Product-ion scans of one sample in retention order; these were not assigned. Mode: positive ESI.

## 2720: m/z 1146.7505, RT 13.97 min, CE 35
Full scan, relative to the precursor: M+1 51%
strong (>30%): 1146.9592

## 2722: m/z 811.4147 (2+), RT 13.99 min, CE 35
strong (>30%): 736.6448 680.1234
medium (5-30%): 1222.5417 1165.5829 1164.4629 1066.4963 1065.3950 793.2502 788.6028 787.8571 737.5017 722.6855 681.0330 666.9029 666.0845
weak (<5%): 1221.6121 794.1215

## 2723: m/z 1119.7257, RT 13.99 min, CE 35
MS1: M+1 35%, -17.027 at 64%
strong (>30%): 1087.5125 987.0781 878.6069 608.2655
medium (5-30%): 987.8058 690.9782 644.1717

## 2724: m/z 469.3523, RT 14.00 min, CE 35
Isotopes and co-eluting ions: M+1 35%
strong (>30%): 461.0504 460.4257 450.9699 423.1347 377.9060 354.2895 344.0212 338.9534 297.1740 235.2015
medium (5-30%): 427.7401 425.2414 419.8493 389.0173 307.3498 302.2147 289.3525 283.2993

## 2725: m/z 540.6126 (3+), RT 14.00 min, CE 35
strong (>30%): 743.6516 737.3192 736.4775 679.9141 650.3018 522.8171 483.8422 482.7913 474.9515 471.8677 440.8188 393.1015 379.1534 278.2142
medium (5-30%): 976.3157 491.2740 378.2857 310.3722

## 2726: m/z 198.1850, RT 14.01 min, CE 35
strong (>30%): 180.1912 156.1267 128.1462 121.1280 107.1277 81.1086 79.0899 69.0788
medium (5-30%): 170.0416 157.0622 154.1662 152.0071 139.1539 135.1814 124.1572 109.0615 96.0601
weak (<5%): 81.9819

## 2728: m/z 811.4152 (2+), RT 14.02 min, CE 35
strong (>30%): 736.7277 680.1661
medium (5-30%): 1222.5756 1221.6246 1166.7278 1165.6439 1164.6984 1066.5796 1065.5596 793.5660 788.9846 788.3724 737.4512 723.4968 722.7796 680.8599 666.1870
weak (<5%): 728.5182

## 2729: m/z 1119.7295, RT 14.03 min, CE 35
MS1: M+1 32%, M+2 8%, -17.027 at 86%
strong (>30%): 987.3623 644.1952 414.3491
medium (5-30%): 1092.0720 1075.3987 817.7631 811.1305 773.3179 626.5621 311.2794

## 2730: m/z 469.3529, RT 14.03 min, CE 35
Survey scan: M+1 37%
strong (>30%): 451.0736 395.2391
medium (5-30%): 459.8266 452.4624 451.8142 437.4597 424.6674 423.8090 423.1569 408.9749 408.2697 407.3123 372.4608 357.0247 332.3282 274.2162 243.1615 187.1362

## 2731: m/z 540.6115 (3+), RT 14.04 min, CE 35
strong (>30%): 736.4335 582.8310 531.9185 524.8077 432.8737
medium (5-30%): 626.3466 564.8414 529.6032 527.3755 512.9415 511.0084 505.1407 498.5065 439.2318 406.2295 400.0630 377.8156 279.9075

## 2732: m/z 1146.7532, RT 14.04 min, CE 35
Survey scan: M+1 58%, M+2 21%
strong (>30%): 1090.0471 1034.0280 861.1443 618.2270

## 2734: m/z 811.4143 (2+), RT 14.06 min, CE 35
strong (>30%): 736.5932
medium (5-30%): 1222.5955 1221.5813 1165.5629 1164.5393 1065.4850 801.7809 793.2569 788.1414 737.4792 722.6323 680.4832 679.7788 666.0713
weak (<5%): 727.6457

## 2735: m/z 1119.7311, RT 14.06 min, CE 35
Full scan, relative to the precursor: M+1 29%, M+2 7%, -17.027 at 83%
strong (>30%): 1101.4617 1011.2815 987.7579 987.1357 782.6288 750.9122 686.4332 666.7582
medium (5-30%): 1058.4456 969.1523 963.7039 875.2091 626.3083 344.3488

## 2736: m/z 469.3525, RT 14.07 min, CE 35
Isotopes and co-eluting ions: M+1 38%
strong (>30%): 451.5439 450.7881 423.0728 405.6691 395.1147 381.1110 347.9559 307.0917 148.1911
medium (5-30%): 453.1801 424.1357 419.6865 388.2186 376.8414 354.0454 305.8258 288.2395 278.7706

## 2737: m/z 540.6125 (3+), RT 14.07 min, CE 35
strong (>30%): 736.3758 525.6289 517.0259 467.7868
medium (5-30%): 808.8340 679.9680 522.1572 514.3743 504.9816 504.0749 497.1364 481.4144 450.0430 442.5414 411.4546 329.2830 314.3307 235.2753

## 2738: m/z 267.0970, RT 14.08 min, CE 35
strong (>30%): 249.2311
medium (5-30%): 251.0141 239.0209 226.0013
weak (<5%): 211.0857

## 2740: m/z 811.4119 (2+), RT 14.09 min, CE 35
strong (>30%): 737.4670 736.6583 680.4786
medium (5-30%): 1222.6542 1165.5833 1164.5938 1066.5266 1065.4891 801.8129 793.6735 788.9893 788.1524 722.7438 679.8334 666.1176
weak (<5%): 1221.7146 1166.6741 728.2695

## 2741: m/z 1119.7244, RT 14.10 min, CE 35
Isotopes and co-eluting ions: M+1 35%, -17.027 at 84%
strong (>30%): 1018.5991 987.2563 773.7379 773.1227 755.1990 749.7421 647.2787 581.5927 549.6232 545.3888 476.5184
medium (5-30%): 1101.6106 1006.4551 559.3517 525.1889 498.8651 387.2622 344.3094

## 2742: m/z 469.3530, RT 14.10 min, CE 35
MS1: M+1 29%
strong (>30%): 459.9213 450.8147 432.4814 424.8058 235.2546
medium (5-30%): 451.5394 446.9998 425.4185 423.3037 412.2655 378.7682 354.8505 354.1293 348.0194 324.9023 311.2055 306.3682 166.0285

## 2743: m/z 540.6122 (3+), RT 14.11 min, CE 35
strong (>30%): 736.3616 528.6624 523.0158
medium (5-30%): 700.1360 672.3004 642.2129 526.0735 512.2281 505.3281 497.1664 495.0814 481.1575 456.0922 451.1870 355.2119 329.0734 294.0206 231.1834

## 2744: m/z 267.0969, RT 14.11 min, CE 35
strong (>30%): 249.0690 120.1013
medium (5-30%): 250.9415 239.9787 238.9054
weak (<5%): 225.7749 203.0907

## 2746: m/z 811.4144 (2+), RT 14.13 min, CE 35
strong (>30%): 736.6884 680.1888
medium (5-30%): 1222.5739 1221.5433 1165.5981 1164.5624 1066.4591 793.7492 789.1351 788.3826 737.4639 728.5876 727.7487 723.5424 722.8363 680.9592 666.2769
weak (<5%): 802.0617

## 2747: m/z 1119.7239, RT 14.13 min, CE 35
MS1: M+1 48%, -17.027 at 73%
strong (>30%): 987.4854 861.5165 643.1792 589.2224 477.2999
medium (5-30%): 1083.4155 1073.6462 988.5682 969.1364 915.5643 905.1184 886.4177 644.4247 626.3817 608.2442 607.1936 600.0571 538.2460

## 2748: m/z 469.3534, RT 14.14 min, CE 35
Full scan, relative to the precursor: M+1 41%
strong (>30%): 451.5101 445.2500 436.2801 433.4359 424.7162 423.2469 408.3062 354.9058 349.1644 307.2341 306.0264 198.1806
medium (5-30%): 437.2464 428.0024 406.1834 348.1070 296.7962 226.0362

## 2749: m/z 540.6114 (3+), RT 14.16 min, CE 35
strong (>30%): 688.8286 523.1229 520.3958 512.2553 476.8683 464.0928 454.8950 441.2712 422.0806 408.3195 378.9436 378.1719
medium (5-30%): 483.1260 425.4317 395.1459 374.3261 348.1166 310.0070

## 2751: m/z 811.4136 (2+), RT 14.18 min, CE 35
strong (>30%): 737.0600 680.2081
medium (5-30%): 1222.5505 1166.4937 1165.4683 1164.4563 1066.5740 793.5444 788.2355 736.3693 728.1797 722.6286 681.0417 666.9580 666.2062
weak (<5%): 1221.5474 1065.6426 723.5042

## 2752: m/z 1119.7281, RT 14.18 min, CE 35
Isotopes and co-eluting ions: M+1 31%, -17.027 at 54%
strong (>30%): 1017.5004 993.2096 987.2922 773.2178 643.5804 608.1813
medium (5-30%): 969.5553 905.2998 758.1226 695.0605 690.4102 644.4930 624.9670 344.0221
weak (<5%): 754.5669

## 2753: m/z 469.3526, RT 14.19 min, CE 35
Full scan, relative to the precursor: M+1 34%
strong (>30%): 459.9286 451.1767 445.4028 424.1631 416.3414 413.1065 412.1625 348.9051 340.1435
medium (5-30%): 452.1402 434.2069 433.2283 427.1076 425.0810 353.4333 342.2278 216.9001 146.1057

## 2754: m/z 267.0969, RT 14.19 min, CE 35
strong (>30%): 251.9562 251.0069 249.1518 238.9437 177.0565 120.1581
medium (5-30%): 240.0924 231.2245 225.9846 225.1789 222.8445 207.2050 205.2203 203.2070 202.0321 193.2379 153.2021 149.1616

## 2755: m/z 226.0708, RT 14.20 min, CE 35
strong (>30%): 209.0359 180.0564
medium (5-30%): 208.0842

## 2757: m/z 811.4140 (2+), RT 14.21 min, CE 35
strong (>30%): 737.5201 736.7815 680.2361
medium (5-30%): 1222.4412 1166.6406 1165.6156 1164.7239 1066.4937 794.5419 793.6888 788.9027 788.2653 728.1478 722.7590 680.9255 666.2234
weak (<5%): 802.0538 723.5757

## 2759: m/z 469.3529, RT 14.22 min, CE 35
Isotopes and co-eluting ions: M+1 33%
strong (>30%): 452.1805 433.3603 432.4944 406.1642 354.8144 336.0735 335.1823
medium (5-30%): 451.2568 412.3900 409.1526 404.0923 371.4147 311.2422 303.7239 288.1560 280.7694 253.0466 195.1681

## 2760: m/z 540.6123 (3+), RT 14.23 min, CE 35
strong (>30%): 1064.1594 874.4859 737.1065 655.0623 514.1530 409.1778 406.1346 378.2709
medium (5-30%): 744.1111 510.9308 509.9724 420.3844 408.2237 400.2949 329.1847 327.0700 310.9835 189.2384

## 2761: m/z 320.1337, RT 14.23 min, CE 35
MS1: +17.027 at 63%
strong (>30%): 303.1174 302.2426 267.1189 141.0916
medium (5-30%): 284.1219 158.0985 109.0818
weak (<5%): 265.9782 147.1313 140.1070

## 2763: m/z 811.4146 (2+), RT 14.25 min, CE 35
strong (>30%): 736.6226 680.0433
medium (5-30%): 1221.5859 1165.5670 1164.5819 1065.4702 801.7289 794.0933 793.2388 788.2108 737.4200 723.1481 722.4406 680.9589 666.5575 665.7899
weak (<5%): 1222.6215 1066.5200

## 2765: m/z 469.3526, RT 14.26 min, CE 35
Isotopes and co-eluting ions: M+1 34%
strong (>30%): 460.9612 459.8628 451.9023 450.9856 434.9212 412.3297
medium (5-30%): 433.2789 424.0487 413.1032 372.7192 371.9376 370.9503 362.7577 350.1740 333.9629 269.3210 193.0750 166.2175

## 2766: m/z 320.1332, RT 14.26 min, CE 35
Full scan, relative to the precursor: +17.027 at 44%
strong (>30%): 303.0976 302.0923 158.0873 141.0216
medium (5-30%): 284.0739 267.1273 230.9343 180.1895 112.1441 109.1154

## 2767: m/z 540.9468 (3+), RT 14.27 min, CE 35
strong (>30%): 737.0330 736.3318
medium (5-30%): 665.9280 583.3156 526.2250 525.3835 522.1655 509.9417 496.6819 494.6313 491.3682 486.1150 467.0373 409.3082 311.3846
weak (<5%): 582.7039 450.8640 443.5179

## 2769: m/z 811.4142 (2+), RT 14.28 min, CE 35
strong (>30%): 736.6367 680.6279
medium (5-30%): 1222.5300 1221.5394 1165.6045 1164.5435 1065.4404 801.8275 793.2792 788.5101 787.8445 737.5839 722.6777 679.7753 666.0834
weak (<5%): 1066.5300

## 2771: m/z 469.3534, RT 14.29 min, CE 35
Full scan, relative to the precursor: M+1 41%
strong (>30%): 421.1897 404.0405 320.3456 307.0303
medium (5-30%): 460.1528 451.8121 450.8352 439.6558 425.1809 409.1828 388.9442 371.3075 352.3004 337.0942 296.1790 246.2244 177.1979 167.1444

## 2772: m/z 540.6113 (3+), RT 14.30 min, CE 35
strong (>30%): 737.0714 736.4363 727.5186 677.2087 522.2343 509.6655 496.0995 491.2191 477.1314 472.2963 451.3440 420.4286 409.1208 348.2451 311.1928 173.1591
medium (5-30%): 496.9391 250.1756

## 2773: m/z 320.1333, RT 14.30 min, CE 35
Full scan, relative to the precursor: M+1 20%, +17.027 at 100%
strong (>30%): 302.1848 158.1336
medium (5-30%): 311.2099 303.1509 284.0310 267.0927 141.1133

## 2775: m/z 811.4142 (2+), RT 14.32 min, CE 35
strong (>30%): 736.6122 680.0461
medium (5-30%): 1222.5833 1165.5125 1164.5774 1066.5562 1065.5359 793.1689 788.1774 737.4365 727.8321 722.6525 680.9077 666.5753 665.7984
weak (<5%): 1221.5791 802.1035 794.0564

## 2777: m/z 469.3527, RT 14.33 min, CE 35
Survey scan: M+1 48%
strong (>30%): 451.2625 427.8715 424.9507 422.7801 412.7135 403.3135 390.9721 371.2191 370.2215 352.3030 334.3904 307.8713 246.1419 158.1550 147.1613
medium (5-30%): 339.9429 290.6908 194.1977

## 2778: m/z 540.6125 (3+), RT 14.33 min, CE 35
strong (>30%): 736.3465 522.5734 513.6194 472.1249 409.1309
medium (5-30%): 813.6611 726.9942 718.0981 646.6891 525.6254 524.8967 509.6361 459.2706 455.8798 450.7227 411.2670 406.7238 362.2979

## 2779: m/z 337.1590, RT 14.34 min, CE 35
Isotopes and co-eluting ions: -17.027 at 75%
strong (>30%): 319.1238 158.1431
medium (5-30%): 328.7495 328.1456 322.2053 319.9004 309.2618 295.9747 279.9657 205.0778
weak (<5%): 320.9217 290.8219

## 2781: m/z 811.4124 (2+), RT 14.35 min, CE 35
strong (>30%): 736.5909 680.1146
medium (5-30%): 1222.5299 1221.5919 1165.5309 1164.5469 1065.5287 801.8160 793.4924 788.1613 737.4375 723.0568 722.4183 680.8618 666.0574
weak (<5%): 994.4377

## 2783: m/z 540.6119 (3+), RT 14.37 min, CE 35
strong (>30%): 736.8988 736.2841 409.2571
medium (5-30%): 808.5676 680.3633 569.6713 529.2427 522.4008 510.1216 491.7235 490.4059 483.1213 175.0873
weak (<5%): 880.6973 813.5720 809.6698 626.4750 166.2243

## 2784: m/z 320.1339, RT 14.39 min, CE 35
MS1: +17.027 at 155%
strong (>30%): 302.0663 158.1398
medium (5-30%): 311.0912 284.1310 274.1877 140.1718 112.0859

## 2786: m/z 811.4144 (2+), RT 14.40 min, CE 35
strong (>30%): 736.6360 680.4820
medium (5-30%): 1221.6517 1165.5612 1164.5873 1066.4949 1065.4235 801.6721 793.7237 789.0192 788.1417 737.5262 722.6970 679.8256 666.1376
weak (<5%): 1222.6528

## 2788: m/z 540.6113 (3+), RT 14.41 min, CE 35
strong (>30%): 510.3437 497.2016 495.0847 409.1155
medium (5-30%): 1359.1991 812.6042 652.5092 626.4899 523.9575 521.6141 483.2955 481.0383 448.9003 445.0479 404.9405 397.2567 383.1635 287.0382

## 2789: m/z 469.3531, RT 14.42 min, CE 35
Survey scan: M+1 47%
strong (>30%): 450.9494 378.6645
medium (5-30%): 461.1276 453.0190 451.9646 440.9256 425.1241 391.4809 376.9654 371.2479 346.0023 337.9412 336.2553 323.8854 308.2209 251.2899 226.7578 158.1988

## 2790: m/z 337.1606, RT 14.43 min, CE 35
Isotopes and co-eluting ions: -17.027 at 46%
strong (>30%): 319.2856 158.0862
medium (5-30%): 328.6581 322.2482 321.1143 320.0356 308.9250 291.0903
weak (<5%): 327.9851 295.9893 261.7240

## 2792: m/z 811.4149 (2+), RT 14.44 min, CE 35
strong (>30%): 737.4714 736.7422 680.5741
medium (5-30%): 1222.5702 1166.5098 1165.5231 1164.5170 1066.4840 1065.3247 793.6326 788.4751 728.4846 722.8427 679.9391 666.2233
weak (<5%): 801.9795 723.4488 667.0562

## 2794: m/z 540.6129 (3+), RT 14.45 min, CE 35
strong (>30%): 736.3328 679.9534 581.3173 525.5689 482.7680
medium (5-30%): 626.3195 569.8205 523.1072 520.4037 505.2748 466.4927 459.9667 440.8940 409.0082 404.6951 400.9919 347.9861 230.1560

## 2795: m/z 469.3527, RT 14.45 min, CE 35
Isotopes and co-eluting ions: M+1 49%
strong (>30%): 458.6854 451.1931 371.3300
medium (5-30%): 455.4095 452.2339 434.1241 427.9569 405.1522 388.9390 353.1269 340.3651 326.9926 307.1355 279.1689 249.0575 234.9440 177.0598 163.1594

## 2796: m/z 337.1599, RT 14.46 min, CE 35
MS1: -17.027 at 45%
strong (>30%): 319.8690 291.0486 158.0865
medium (5-30%): 328.2366 319.0160 314.9589 308.9677
weak (<5%): 320.8460 305.3386 301.3298 208.0279

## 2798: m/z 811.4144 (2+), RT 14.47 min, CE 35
strong (>30%): 736.6461 680.1224
medium (5-30%): 1222.5214 1165.5646 1164.4587 1066.5050 1065.4849 802.2822 793.5788 788.5119 787.7755 737.5193 722.6106 680.9511 666.1203
weak (<5%): 1221.5209 723.5934

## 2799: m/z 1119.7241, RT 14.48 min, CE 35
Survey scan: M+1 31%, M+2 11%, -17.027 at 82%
strong (>30%): 811.4188

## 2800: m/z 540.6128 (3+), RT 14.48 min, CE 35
strong (>30%): 1221.8374 745.2036 736.3948 443.1422
medium (5-30%): 762.5645 560.1449 530.8789 525.4005 522.4651 512.2961 507.9695 504.6111 485.0417 422.2381 411.3068 377.9829 369.1896 359.9128

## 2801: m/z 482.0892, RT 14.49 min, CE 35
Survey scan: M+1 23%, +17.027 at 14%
strong (>30%): 472.8199 465.2231 464.3002 388.8567 384.9572 367.4266 320.2228
medium (5-30%): 441.3889 433.0429 421.2961 411.9491 407.3859 380.9796 349.3886 332.3194 302.1946 277.8719 214.1346

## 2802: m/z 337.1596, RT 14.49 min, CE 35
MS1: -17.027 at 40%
strong (>30%): 319.3441 291.0597 158.2018
medium (5-30%): 331.0900 328.7690 327.9333 322.3986 320.1421 313.8422 309.0291 308.3230 294.7854 273.1311 270.2500 265.2590 259.2072 244.2122 192.0258

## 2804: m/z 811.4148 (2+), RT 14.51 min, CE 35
strong (>30%): 736.7228 680.2006
medium (5-30%): 1222.4913 1166.6671 1165.5885 1164.5477 793.8887 788.2424 737.5599 722.9069 681.0782 666.1971
weak (<5%): 1066.5566 1065.5552 793.2814 789.0652 722.3018 667.0845

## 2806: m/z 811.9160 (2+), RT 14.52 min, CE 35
strong (>30%): 737.5125 736.8030 680.2619
medium (5-30%): 1223.6130 1222.6816 1166.5615 1165.5781 1164.6528 1066.5320 802.1569 793.6948 789.0096 788.3640 723.5452 722.7830 681.0918 666.9970 666.2358

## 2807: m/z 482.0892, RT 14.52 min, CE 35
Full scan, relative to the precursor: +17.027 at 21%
strong (>30%): 465.1949 464.2145 440.9262 384.8582 379.1610 320.1472 253.1231
medium (5-30%): 463.3550 458.7619 435.8704 411.9730 392.7215 349.3552 335.8161 308.3280 283.1960 241.1622 170.1196

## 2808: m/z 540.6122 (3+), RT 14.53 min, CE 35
strong (>30%): 736.6016
medium (5-30%): 646.1187 529.4197 525.8646 519.7962 509.9924 497.7711 482.0681 474.2551 442.3594 409.2607 360.2117
weak (<5%): 531.8778 504.2569

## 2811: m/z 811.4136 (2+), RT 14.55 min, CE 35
strong (>30%): 736.6616 680.0750
medium (5-30%): 1221.5131 1165.5869 1164.5212 1066.5419 1065.4967 801.7346 793.9332 793.1707 789.0651 788.1638 737.4457 723.0992 722.3294 681.0479 666.5692 665.8300

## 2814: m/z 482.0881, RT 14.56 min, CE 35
strong (>30%): 463.9234 320.1862
medium (5-30%): 465.0931 454.3734 441.3102 423.4696 384.9473 366.4016 353.0997 350.2593 347.2289 345.3195 308.2160 284.2662 270.7810 252.2274 236.0674 212.1765

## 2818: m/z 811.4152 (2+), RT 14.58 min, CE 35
strong (>30%): 737.0019 736.3704 680.5256 679.8514
medium (5-30%): 1222.5889 1221.5540 1165.5823 1164.5232 1066.4688 1065.5034 994.4200 801.7299 793.6107 788.9278 788.1124 727.7197 722.6727 666.1414

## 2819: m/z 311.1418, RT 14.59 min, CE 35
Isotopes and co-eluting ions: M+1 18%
strong (>30%): 166.0808
medium (5-30%): 120.1139

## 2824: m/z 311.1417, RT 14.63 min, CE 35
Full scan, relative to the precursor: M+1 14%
strong (>30%): 166.0749
medium (5-30%): 120.1572

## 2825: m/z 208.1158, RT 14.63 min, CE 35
strong (>30%): 190.0182 167.1002 152.1967
medium (5-30%): 191.0524 185.0665 180.0724 166.0929 149.1572 147.1780 146.1431 138.1049 134.1112 89.0554
weak (<5%): 199.0458

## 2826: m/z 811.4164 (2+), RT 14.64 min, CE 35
strong (>30%): 736.5933 680.1014
medium (5-30%): 1221.5792 1165.5581 1164.4875 1065.4755 793.1992 788.1569 737.4477 722.6100 680.9438 666.6032 665.8752
weak (<5%): 1222.5808 994.4231 801.6982 788.9630 727.7137

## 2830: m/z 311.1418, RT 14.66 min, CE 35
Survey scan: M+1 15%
strong (>30%): 166.1213
medium (5-30%): 120.1878

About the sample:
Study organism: Brassica oleracea var. capitata
MS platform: LTQ-FT (Thermo Fisher Scientific)
This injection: tissue: leaf; organism: Brassica oleracea var. capitata; cultivar: Kinkei201gou
Study: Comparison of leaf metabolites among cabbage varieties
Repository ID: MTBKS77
